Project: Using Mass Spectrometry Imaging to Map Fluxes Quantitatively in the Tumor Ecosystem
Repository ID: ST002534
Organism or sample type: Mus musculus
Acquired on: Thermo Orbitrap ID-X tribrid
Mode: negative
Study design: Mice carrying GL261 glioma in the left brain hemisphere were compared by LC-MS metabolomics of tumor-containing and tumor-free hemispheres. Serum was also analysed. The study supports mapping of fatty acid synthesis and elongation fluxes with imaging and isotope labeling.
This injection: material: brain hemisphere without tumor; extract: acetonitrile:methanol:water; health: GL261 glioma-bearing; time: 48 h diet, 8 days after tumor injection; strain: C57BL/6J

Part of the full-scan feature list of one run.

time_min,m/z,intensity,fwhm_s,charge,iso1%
3.62,254.011,8.5e3,15,-,-
3.62,166.052,7.8e3,41,-,-
3.62,87.009,6.7e3,23,-,-
3.62,194.902,6.0e3,8,-,-
3.62,112.984,3.7e3,11,-,-
3.62,191.017,3.3e3,13,-,-
3.62,338.037,2.9e3,11,-,-
3.62,116.934,2.8e3,24,-,-
3.62,176.929,2.4e3,25,-,-
3.62,203.067,2.1e3,19,-,-
3.62,415.876,2.0e3,25,-,-
3.62,135.045,1.5e3,57,-,-
3.65,145.014,8.0e3,9,1,9
3.65,164.069,7.0e3,13,-,-
3.65,144.975,3.5e3,32,-,-
3.65,117.019,2.9e3,19,-,-
3.65,254.010,2.3e3,41,-,-
3.65,501.666,1.6e3,11,-,-
3.65,390.981,1.5e3,34,-,-
3.65,94.990,1.5e3,15,-,-
3.68,235.954,1.3e4,28,-,-
3.68,149.045,4.2e3,15,-,-
3.68,335.902,4.0e3,30,-,-
3.68,160.949,1.6e3,19,-,-
3.68,473.846,1.4e3,28,-,-
3.68,175.025,1.3e3,26,-,-
3.71,272.883,1.7e4,26,-,-
3.71,336.898,1.6e4,32,-,-
3.71,276.932,1.4e4,30,-,-
3.71,293.176,1.2e4,43,1,20
3.71,157.123,1.1e4,56,-,-
3.71,256.236,8.9e3,134,-,-
3.71,92.022,6.3e3,13,-,-
3.71,410.291,5.6e3,23,1,26
3.71,100.986,4.5e3,40,-,-
3.71,173.957,4.3e3,32,1,16
3.71,142.998,3.5e3,21,-,-
3.71,273.883,3.5e3,28,-,-
3.71,114.934,3.4e3,40,-,-
3.71,310.902,3.3e3,28,-,-
